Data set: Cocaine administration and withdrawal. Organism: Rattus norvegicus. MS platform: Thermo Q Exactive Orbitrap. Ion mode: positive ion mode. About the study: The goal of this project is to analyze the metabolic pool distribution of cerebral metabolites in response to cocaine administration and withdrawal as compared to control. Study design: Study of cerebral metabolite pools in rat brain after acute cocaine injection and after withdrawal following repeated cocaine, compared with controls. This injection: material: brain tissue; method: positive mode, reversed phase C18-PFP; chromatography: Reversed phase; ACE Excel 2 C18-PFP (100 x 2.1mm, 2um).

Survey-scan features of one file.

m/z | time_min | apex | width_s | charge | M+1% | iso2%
721.1 | 3.09 | 3.7e4 | 3 | - | - | -
742.4 | 3.09 | 1.0e5 | 2 | 1 | 33 | -
772.3 | 3.09 | 7.8e4 | 4 | - | - | -
746.9 | 3.09 | 5.1e4 | 2 | - | - | -
273.2 | 3.09 | 3.9e4 | 4 | - | - | -
745.7 | 3.09 | 3.8e4 | 6 | - | - | -
817.3 | 3.09 | 3.8e4 | 3 | - | - | -
676.5 | 3.09 | 3.3e4 | 4 | - | - | -
797.3 | 3.09 | 3.2e4 | 7 | - | - | -
647.1 | 3.09 | 3.1e4 | 8 | - | - | -
980.6 | 3.10 | 1.4e5 | 4 | 1 | 81 | -
591.7 | 3.10 | 9.5e4 | 5 | 1 | 25 | -
741.8 | 3.10 | 8.5e4 | 3 | - | - | -
348.3 | 3.10 | 7.8e4 | 2 | - | - | -
578.5 | 3.10 | 6.9e4 | 3 | - | - | -
821.5 | 3.10 | 5.9e4 | 5 | - | - | -
781.6 | 3.10 | 5.3e4 | 2 | - | - | -
867.1 | 3.10 | 5.0e4 | 4 | - | - | -
789.5 | 3.10 | 4.4e4 | 5 | - | - | -
590.5 | 3.10 | 3.2e4 | 2 | - | - | -
777.5 | 3.11 | 6.7e4 | 4 | - | - | -
411.4 | 3.11 | 4.1e4 | 2 | - | - | -
660.3 | 3.11 | 3.5e4 | 3 | - | - | -
279.3 | 3.12 | 1.3e5 | 3 | - | - | -
775.2 | 3.12 | 5.8e4 | 3 | - | - | -
536.6 | 3.12 | 5.4e4 | 2 | - | - | -
817.8 | 3.12 | 5.2e4 | 3 | - | - | -
766.6 | 3.12 | 4.4e4 | 3 | - | - | -
815.3 | 3.12 | 3.8e4 | 2 | - | - | -
853.0 | 3.12 | 3.5e4 | 6 | - | - | -
860.0 | 3.12 | 3.2e4 | 4 | - | - | -
540.3 | 3.12 | 3.0e4 | 4 | - | - | -
760.8 | 3.12 | 1.3e5 | 4 | - | - | -
774.3 | 3.12 | 7.0e4 | 5 | - | - | -
275.1 | 3.12 | 6.0e4 | 2 | - | - | -
750.2 | 3.12 | 5.1e4 | 4 | - | - | -
614.0 | 3.12 | 4.0e4 | 8 | - | - | -
957.3 | 3.12 | 3.4e4 | 2 | - | - | -
209.2 | 3.12 | 3.3e4 | 33 | - | - | -
679.8 | 3.12 | 3.3e4 | 6 | - | - | -
553.8 | 3.12 | 3.2e4 | 3 | - | - | -
784.3 | 3.12 | 3.2e4 | 4 | - | - | -
976.8 | 3.13 | 9.3e4 | 4 | - | - | -
585.8 | 3.13 | 8.6e4 | 5 | - | - | -
763.5 | 3.13 | 8.3e4 | 5 | 1 | 57 | -
830.1 | 3.13 | 5.0e4 | 5 | - | - | -
620.7 | 3.13 | 4.8e4 | 3 | - | - | -
778.5 | 3.13 | 4.6e4 | 2 | - | - | -
648.2 | 3.13 | 4.5e4 | 5 | - | - | -
621.6 | 3.13 | 3.9e4 | 4 | - | - | -
507.8 | 3.13 | 3.6e4 | 6 | - | - | -
877.4 | 3.13 | 3.5e4 | 3 | - | - | -
606.1 | 3.14 | 9.7e4 | 6 | - | - | -
827.3 | 3.14 | 9.1e4 | 2 | 1 | 45 | -
753.4 | 3.14 | 6.5e4 | 4 | - | - | -
95.4 | 3.14 | 6.2e4 | 5 | - | - | -
854.1 | 3.14 | 4.9e4 | 4 | - | - | -
712.4 | 3.14 | 3.9e4 | 4 | - | - | -
869.7 | 3.14 | 3.1e4 | 6 | - | - | -
857.4 | 3.14 | 3.0e4 | 4 | 1 | 81 | -
171.0 | 3.14 | 9.8e4 | 3 | - | - | -
785.3 | 3.14 | 8.9e4 | 2 | - | - | -
785.9 | 3.14 | 8.8e4 | 3 | 1 | 37 | -
798.7 | 3.14 | 8.7e4 | 2 | - | - | -
380.1 | 3.14 | 6.7e4 | 5 | - | - | -
763.8 | 3.14 | 5.9e4 | 5 | - | - | -
773.1 | 3.14 | 5.1e4 | 2 | - | - | -
738.0 | 3.14 | 4.6e4 | 2 | - | - | -
960.9 | 3.14 | 4.4e4 | 4 | - | - | -
285.1 | 3.14 | 3.4e4 | 4 | - | - | -
857.8 | 3.14 | 3.1e4 | 3 | 1 | 78 | -
454.9 | 3.15 | 1.2e5 | 2 | 1 | 25 | -
283.8 | 3.15 | 9.0e4 | 3 | - | - | -
795.4 | 3.15 | 8.1e4 | 5 | - | - | -
156.1 | 3.15 | 7.3e4 | 1 | - | - | -
659.6 | 3.15 | 6.6e4 | 3 | - | - | -
726.8 | 3.15 | 6.4e4 | 4 | - | - | -
628.9 | 3.15 | 6.2e4 | 2 | 1 | 24 | 29
348.2 | 3.15 | 5.7e4 | 2 | - | - | -
694.6 | 3.15 | 5.7e4 | 3 | - | - | -
798.3 | 3.15 | 5.6e4 | 4 | - | - | -
968.4 | 3.15 | 5.1e4 | 3 | 1 | 84 | -
660.3 | 3.15 | 5.0e4 | 2 | - | - | -
702.7 | 3.15 | 4.6e4 | 3 | - | - | -
656.5 | 3.15 | 3.8e4 | 2 | - | - | -
690.5 | 3.15 | 3.2e4 | 2 | - | - | -
807.2 | 3.15 | 3.1e4 | 4 | - | - | -
855.2 | 3.15 | 9.3e4 | 3 | 1 | 38 | -
734.1 | 3.15 | 8.5e4 | 2 | - | - | -
138.3 | 3.15 | 7.8e4 | 3 | - | - | -
822.6 | 3.15 | 5.8e4 | 6 | - | - | -
852.2 | 3.15 | 5.5e4 | 2 | - | - | -
692.2 | 3.15 | 5.1e4 | 2 | - | - | -
809.8 | 3.15 | 4.8e4 | 6 | - | - | -
597.8 | 3.15 | 4.4e4 | 4 | - | - | -
850.2 | 3.15 | 4.2e4 | 3 | 1 | 83 | -
926.6 | 3.15 | 4.0e4 | 5 | 1 | 63 | -
835.7 | 3.15 | 3.9e4 | 6 | - | - | -
755.5 | 3.15 | 3.8e4 | 5 | - | - | -
983.8 | 3.15 | 3.6e4 | 5 | - | - | -
636.4 | 3.15 | 3.3e4 | 3 | - | - | -
826.1 | 3.15 | 3.3e4 | 6 | - | - | -
861.3 | 3.15 | 3.2e4 | 3 | - | - | -
751.6 | 3.16 | 9.4e4 | 1 | - | - | -
684.4 | 3.16 | 9.2e4 | 2 | 1 | 18 | -
993.3 | 3.16 | 8.4e4 | 2 | 1 | 37 | -
773.5 | 3.16 | 8.1e4 | 1 | 1 | 42 | -
805.3 | 3.16 | 5.4e4 | 4 | 1 | 51 | -
717.4 | 3.16 | 4.9e4 | 4 | - | - | -
567.3 | 3.16 | 4.9e4 | 2 | 1 | 48 | -
836.6 | 3.16 | 4.4e4 | 8 | - | - | -
726.0 | 3.16 | 3.8e4 | 4 | - | - | -
565.0 | 3.16 | 3.6e4 | 5 | - | - | -
304.2 | 3.16 | 3.6e4 | 2 | - | - | -
849.2 | 3.16 | 3.5e4 | 2 | - | - | -
757.1 | 3.17 | 1.3e5 | 2 | - | - | -
925.9 | 3.17 | 5.8e4 | 2 | 1 | 80 | -
172.2 | 3.17 | 5.6e4 | 8 | - | - | -
759.8 | 3.17 | 5.0e4 | 3 | - | - | -
708.1 | 3.17 | 4.8e4 | 5 | - | - | -
188.1 | 3.17 | 4.6e4 | 3 | - | - | -
569.1 | 3.17 | 4.6e4 | 4 | 1 | 52 | -
506.1 | 3.17 | 4.4e4 | 2 | - | - | -
826.3 | 3.17 | 4.3e4 | 7 | - | - | -
978.2 | 3.17 | 3.6e4 | 3 | - | - | -
825.1 | 3.17 | 3.3e4 | 8 | - | - | -
793.6 | 3.17 | 3.1e4 | 2 | - | - | -
833.4 | 3.17 | 3.1e4 | 7 | - | - | -
561.5 | 3.17 | 3.0e4 | 3 | - | - | -
293.2 | 3.17 | 1.3e5 | 2 | 1 | 30 | -
894.6 | 3.17 | 1.3e5 | 3 | 1 | 31 | 27
597.0 | 3.17 | 1.0e5 | 2 | - | - | -
822.0 | 3.17 | 5.6e4 | 2 | - | - | -
548.7 | 3.17 | 4.7e4 | 1 | - | - | -
908.3 | 3.17 | 4.6e4 | 3 | - | - | -
789.8 | 3.17 | 4.3e4 | 4 | - | - | -
719.5 | 3.17 | 3.9e4 | 3 | - | - | -
900.8 | 3.17 | 3.8e4 | 2 | - | - | -
710.3 | 3.17 | 3.4e4 | 2 | - | - | -
854.7 | 3.17 | 3.4e4 | 2 | - | - | -
561.8 | 3.17 | 3.0e4 | 3 | - | - | -
594.3 | 3.18 | 4.2e4 | 3 | - | - | -
848.0 | 3.18 | 3.8e4 | 6 | - | - | -
615.5 | 3.18 | 3.2e4 | 4 | - | - | -
970.2 | 3.18 | 3.0e4 | 4 | - | - | -
960.0 | 3.19 | 9.8e4 | 2 | - | - | -
614.6 | 3.19 | 4.4e4 | 3 | - | - | -
277.2 | 3.19 | 4.3e4 | 4 | - | - | -
692.6 | 3.19 | 4.1e4 | 2 | - | - | -
779.2 | 3.19 | 3.9e4 | 14 | - | - | -
689.7 | 3.19 | 3.8e4 | 4 | - | - | -
424.1 | 3.19 | 3.2e4 | 4 | - | - | -
771.5 | 3.19 | 3.0e4 | 3 | - | - | -
959.2 | 3.20 | 6.7e4 | 4 | - | - | -
748.3 | 3.20 | 5.9e4 | 5 | - | - | -
228.1 | 3.20 | 4.3e4 | 3 | - | - | -
676.9 | 3.20 | 3.5e4 | 4 | - | - | -
769.5 | 3.20 | 9.7e4 | 3 | 1 | 42 | -
736.5 | 3.20 | 7.4e4 | 3 | - | - | -
249.3 | 3.20 | 6.7e4 | 5 | - | - | -
770.1 | 3.20 | 4.2e4 | 6 | - | - | -
981.5 | 3.20 | 3.8e4 | 4 | - | - | -
359.3 | 3.21 | 6.1e4 | 2 | - | - | -
503.2 | 3.21 | 4.5e4 | 2 | - | - | -
839.2 | 3.21 | 4.2e4 | 3 | - | - | -
319.3 | 3.22 | 8.5e4 | 3 | 1 | 33 | -
195.1 | 3.22 | 8.3e4 | 19 | - | - | -
263.3 | 3.22 | 6.3e4 | 2 | - | - | -
815.4 | 3.22 | 5.2e4 | 4 | - | - | -
360.2 | 3.22 | 3.0e4 | 2 | - | - | -
95.7 | 3.22 | 1.4e5 | 5 | - | - | -
816.2 | 3.22 | 5.4e4 | 3 | 1 | 43 | -
583.5 | 3.22 | 4.5e4 | 3 | - | - | -
881.9 | 3.22 | 4.3e4 | 2 | - | - | -
587.5 | 3.22 | 3.7e4 | 5 | - | - | -
891.9 | 3.22 | 3.4e4 | 4 | - | - | -
791.6 | 3.22 | 3.2e4 | 6 | - | - | -
588.0 | 3.23 | 8.6e4 | 3 | - | - | -
792.3 | 3.23 | 6.1e4 | 3 | - | - | -
583.9 | 3.23 | 4.7e4 | 3 | - | - | -
232.1 | 3.23 | 4.6e4 | 3 | - | - | -
915.2 | 3.23 | 4.0e4 | 2 | 1 | 53 | -
361.1 | 3.23 | 3.6e4 | 2 | - | - | -
378.0 | 3.23 | 3.3e4 | 2 | - | - | -
785.4 | 3.24 | 1.3e5 | 3 | 1 | 52 | 22
809.3 | 3.24 | 3.9e4 | 5 | - | - | -
362.2 | 3.24 | 3.9e4 | 2 | - | - | -
808.6 | 3.24 | 3.2e4 | 10 | - | - | -
784.7 | 3.24 | 3.2e4 | 3 | - | - | -
583.1 | 3.24 | 7.4e4 | 4 | - | - | -
698.2 | 3.24 | 7.1e4 | 3 | 1 | 43 | -
923.4 | 3.24 | 6.0e4 | 3 | - | - | -
723.7 | 3.24 | 5.2e4 | 4 | - | - | -
704.8 | 3.24 | 4.5e4 | 3 | - | - | -
611.3 | 3.24 | 3.3e4 | 3 | - | - | -
845.8 | 3.24 | 3.0e4 | 3 | - | - | -
911.9 | 3.25 | 5.9e4 | 3 | - | - | -
495.3 | 3.25 | 4.5e4 | 2 | - | - | -
496.3 | 3.25 | 3.8e4 | 3 | - | - | -
604.3 | 3.25 | 3.2e4 | 3 | - | - | -
